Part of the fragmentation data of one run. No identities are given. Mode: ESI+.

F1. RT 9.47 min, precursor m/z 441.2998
197.0796;350
211.0920;43
231.2076;29
237.1084;26
237.1189;26
263.1281;36
391.2712;28
409.2689;45
423.2928;120
441.3014;999

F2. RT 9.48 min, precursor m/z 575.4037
149.0234;319
150.0273;100
197.0795;172
205.0863;264
206.0897;137
279.1573;465
280.1620;517
543.4232;37
557.5763;63
575.4092;999

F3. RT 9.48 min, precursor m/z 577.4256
181.0840;15
197.0800;282
237.1137;19
265.2495;15
319.1855;16
325.2877;20
413.2652;16
545.3926;23
559.4160;30
577.4242;999

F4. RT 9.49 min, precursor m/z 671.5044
197.0786;112
241.2055;14
263.1293;13
393.3035;20
493.3297;11
639.4728;33
643.5165;10
653.4971;14
653.5201;11
671.5028;999

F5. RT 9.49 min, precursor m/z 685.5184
197.0776;999
341.0219;982
342.0275;318
356.0599;486
430.0975;713
440.3983;300
467.3991;495
468.4021;248
650.5605;292
650.6217;511

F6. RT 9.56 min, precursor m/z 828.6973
211.0962;74
531.4355;36
533.4593;60
557.4518;52
571.4737;21
573.4879;107
645.4876;81
769.4813;91
811.6845;63
828.7025;999

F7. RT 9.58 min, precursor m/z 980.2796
221.0840;39
281.0513;83
295.1027;15
341.0183;39
355.0699;88
415.0340;23
429.0894;136
503.1080;119
963.2561;26
980.2789;999

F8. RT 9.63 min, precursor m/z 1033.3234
71.0615;73
821.6542;137
938.5632;276
938.5873;82
968.6005;137
973.6819;208
973.7265;92
975.6548;57
975.7160;57
1033.3092;999

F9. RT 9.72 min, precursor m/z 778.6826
221.0460;62
473.3308;101
505.4205;56
507.4364;65
521.4581;88
535.4680;47
549.4830;49
743.6195;398
761.6447;46
778.6843;999

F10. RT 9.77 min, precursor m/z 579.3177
301.1414;999

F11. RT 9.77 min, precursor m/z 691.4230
301.1407;340
413.2660;999
691.4189;298

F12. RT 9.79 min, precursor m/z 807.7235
59.0624;55
184.0726;999
185.0760;134
804.9661;58

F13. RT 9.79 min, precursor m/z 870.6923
571.4680;220
572.4733;373
573.4843;828
574.4902;421
575.4927;508
597.4801;194
598.4910;338
599.4971;657
601.5110;152
853.7195;999

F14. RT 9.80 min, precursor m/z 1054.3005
221.0839;54
281.0511;88
341.0179;39
355.0695;196
415.0358;29
429.0883;124
503.1065;112
577.1271;34
1037.2706;53
1054.2954;999

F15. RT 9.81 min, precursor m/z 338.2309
59.0634;558
60.0644;109
60.0835;234
111.1133;69
149.0265;120
279.1572;94
303.3089;164
321.2730;67
321.3261;151
338.2264;999

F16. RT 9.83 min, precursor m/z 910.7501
59.0628;160
275.1975;50
597.4868;50
599.4913;47
601.5165;121
611.4636;134
613.4747;61
825.6787;309
828.5608;82
893.7250;999

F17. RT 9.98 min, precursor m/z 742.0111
576.8339;8
576.8618;9
577.8484;202
659.9273;103
742.0085;999

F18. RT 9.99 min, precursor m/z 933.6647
587.5051;85
588.5052;107
623.5005;17
851.6981;25
851.7276;18
875.7092;718
901.7219;78
915.8340;20
916.7510;61
933.6684;999

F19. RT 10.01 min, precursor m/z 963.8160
59.0623;27
599.4987;8
685.4345;28
878.7129;16
903.7356;103
905.7413;10
928.7925;7
946.6500;16
951.7573;7
963.8034;999

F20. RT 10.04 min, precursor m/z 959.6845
597.4881;36
599.5042;35
601.5169;35
614.5228;26
877.7172;48
877.7502;18
879.7488;26
901.7249;643
959.6873;999

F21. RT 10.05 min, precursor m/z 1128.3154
221.0848;32
281.0514;42
295.1031;17
341.0174;23
355.0701;100
429.0887;120
503.1062;43
577.1275;14
1111.2874;37
1128.3159;999

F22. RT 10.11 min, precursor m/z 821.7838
521.4554;134
522.4595;234
523.4720;404
524.4750;635
547.4719;585
548.4749;999
549.4868;375
550.4908;700
575.5030;417
576.5064;904

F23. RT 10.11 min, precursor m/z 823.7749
524.4704;404
525.4787;546
526.4802;358
548.4738;479
549.4789;985
550.4846;999
551.4937;494
552.4930;475
577.5114;707
578.5144;719

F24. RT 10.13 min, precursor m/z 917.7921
88.1127;999
89.0719;49
89.1156;128
573.4868;22
575.5037;31
851.7036;45
900.7601;37
914.8973;21

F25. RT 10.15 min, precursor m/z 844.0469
184.0713;157
547.4728;542
549.5057;543
573.4759;832
825.8439;999

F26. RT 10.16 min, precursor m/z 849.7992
549.4819;346
550.4879;532
551.4932;600
552.4969;522
574.4888;431
575.4973;862
576.5030;999
577.5109;709
578.5140;648
832.7407;292

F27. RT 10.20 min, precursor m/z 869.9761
523.4808;521
573.4950;327
587.4866;441
599.5098;446
782.6090;382
851.8314;532
852.7141;665
852.7512;399
855.7432;999
869.9791;403

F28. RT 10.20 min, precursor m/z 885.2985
552.5037;71
563.5040;193
564.4976;99
580.8292;259
581.8308;165
611.5056;121
612.5073;126
612.8854;154
868.7631;99
885.2891;999

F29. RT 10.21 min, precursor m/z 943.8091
88.1130;999
89.0716;48
89.1163;97
325.2122;73
599.5020;63
601.5192;71
639.4963;86
641.5103;83
877.7159;63
881.7607;57

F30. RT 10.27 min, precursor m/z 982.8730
88.1132;10
102.1285;147
356.0750;7
429.0826;10
505.0972;10
601.5294;8
796.7396;7
824.7578;7
878.7216;7
982.8676;999

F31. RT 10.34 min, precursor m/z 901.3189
265.2534;22
339.2897;23
601.5198;999
602.5241;590
603.5359;486
604.5385;302
883.7761;83
884.7791;120

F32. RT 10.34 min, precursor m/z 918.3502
611.9308;26
612.8868;260
613.8922;999
614.9000;271
915.4177;26
918.3531;967

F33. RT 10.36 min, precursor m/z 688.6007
147.1171;20
161.1361;23
369.3475;999
688.5947;283

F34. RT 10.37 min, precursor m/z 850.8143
549.4844;77
550.4918;182
551.4986;319
552.5071;386
553.5099;400
575.5045;269
576.5071;854
577.5108;999
578.5220;164
579.5256;198

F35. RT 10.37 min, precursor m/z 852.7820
551.4979;32
552.4954;53
553.5076;75
554.5104;61
555.5148;40
576.5087;37
577.5059;129
578.5130;208
579.5190;153
852.7816;999

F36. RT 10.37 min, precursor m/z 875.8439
263.2369;94
575.5010;769
576.5045;986
577.5158;633
578.5193;844
601.5165;687
602.5208;999
603.5347;283
604.5350;470
858.7617;552

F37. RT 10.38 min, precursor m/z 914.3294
608.8607;68
609.8661;558
610.8723;600
611.8784;499
612.8848;326
613.8919;149
614.8946;23
911.4087;18
914.3267;999

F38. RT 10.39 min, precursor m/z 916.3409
610.8730;192
611.8776;838
612.8840;809
613.8903;508
614.8957;88
913.4088;34
916.3387;999

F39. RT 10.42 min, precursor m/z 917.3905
611.8794;232
612.8843;999
613.8909;749
614.8962;156
914.4119;34

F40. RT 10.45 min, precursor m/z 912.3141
591.5356;51
607.8526;158
608.8575;198
609.8658;177
610.8696;137
611.8791;84
612.8874;57
613.8909;25
895.7786;18
912.3167;999

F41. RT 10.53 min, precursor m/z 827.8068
524.4649;21
525.4634;21
525.4910;20
551.5018;62
552.5068;522
553.5096;999
554.5128;820
581.5436;22
582.5419;22

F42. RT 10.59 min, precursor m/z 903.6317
576.5074;107
601.5184;230
602.5219;322
603.5323;861
604.5359;999
605.5527;241
606.5496;313
629.5501;68
630.5543;140
886.7935;338

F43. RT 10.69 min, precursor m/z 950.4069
301.1447;28
603.5386;26
605.5466;24
613.8953;180
644.9416;51
645.9486;382
646.9534;40
865.7620;25
933.8025;20
950.4096;999

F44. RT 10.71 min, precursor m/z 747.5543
161.1330;98
184.0721;266
319.1966;565
369.3496;999
379.2235;304
606.5512;275
649.5114;114
715.7188;143
730.7208;141
730.7651;148

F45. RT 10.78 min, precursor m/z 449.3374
59.0630;612
102.1231;19
433.0887;35
449.3350;999

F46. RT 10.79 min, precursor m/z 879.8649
551.4995;48
552.5078;67
577.5186;598
578.5225;999
579.5341;530
580.5369;883
605.5510;535
606.5540;998
862.7976;50
877.0102;30

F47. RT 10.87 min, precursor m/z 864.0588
563.5394;308
564.5419;796
577.5229;99
578.5253;204
589.5568;372
590.5588;999
603.5453;22
604.5410;39
618.6028;25
846.8099;274

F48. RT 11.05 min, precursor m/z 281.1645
121.0304;30
122.0302;34
123.0340;39
149.0219;566
150.0255;835
151.0277;999
205.0851;37
206.0876;78
207.0928;191
281.1660;289

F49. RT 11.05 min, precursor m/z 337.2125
59.0624;999
276.9754;23
277.0623;23
337.2112;571

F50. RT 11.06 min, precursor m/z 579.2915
301.1407;999
579.2887;189

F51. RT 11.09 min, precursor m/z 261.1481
98.9755;821
122.0605;238
140.9958;341
158.9990;272
160.0331;999
201.0484;204
201.0680;305
220.0931;426
226.1543;216
261.1479;929

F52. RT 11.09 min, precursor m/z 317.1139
88.1142;33
215.1544;102
256.9570;48
256.9699;112
257.0441;37
282.2466;13
282.2608;13
300.2432;61
300.2619;13
317.1157;999

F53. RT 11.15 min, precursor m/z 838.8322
537.5232;104
551.5032;112
565.5544;999
579.5425;45
593.5839;85
653.5488;113
761.5109;100
773.5439;76
791.5430;51
821.7981;127

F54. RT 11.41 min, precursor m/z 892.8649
591.5701;87
593.5870;389
619.6004;479
621.6144;85
827.6590;253
834.6056;145
857.7123;270
875.7211;100
875.8615;51
892.8647;999

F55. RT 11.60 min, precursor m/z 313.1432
91.0548;729
105.0295;78
149.0226;999
187.0334;39
205.0841;326
231.0682;42
239.0729;51
269.0307;136
281.2474;81
296.1937;93

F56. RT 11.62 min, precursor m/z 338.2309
59.0626;999
60.0645;149
60.0835;296
149.0229;103
256.2661;62
279.0610;43
279.1622;92
303.3081;48
320.2238;42
321.3204;110

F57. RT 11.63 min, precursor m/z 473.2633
59.0619;144
88.1117;53
301.1412;50
357.1536;28
368.9940;20
378.9208;15
413.2657;308
414.2649;24
455.2068;16
473.2641;999

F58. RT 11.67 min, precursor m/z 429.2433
59.0635;18
88.1134;21
149.0971;15
163.1102;15
165.0904;103
205.1225;19
324.9637;24
371.1627;92
383.3319;30
429.2421;999

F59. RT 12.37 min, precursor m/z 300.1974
88.1127;180
130.9379;138
133.0851;108
197.9493;121
239.9971;268
265.1756;138
265.2208;95
283.1763;999
283.2267;107
283.2621;323

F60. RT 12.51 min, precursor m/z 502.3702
88.1136;71
102.1293;16
121.0633;17
133.0857;24
247.2040;22
291.2293;43
335.2651;15
359.2073;121
485.3500;330
502.3753;999

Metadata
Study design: Tibialis anterior muscle from wild type mice and mdx/mTR mice, a model of muscular dystrophy, was profiled by metabolomics and shotgun lipidomics. The two genotype groups (6 mice each) are compared.
This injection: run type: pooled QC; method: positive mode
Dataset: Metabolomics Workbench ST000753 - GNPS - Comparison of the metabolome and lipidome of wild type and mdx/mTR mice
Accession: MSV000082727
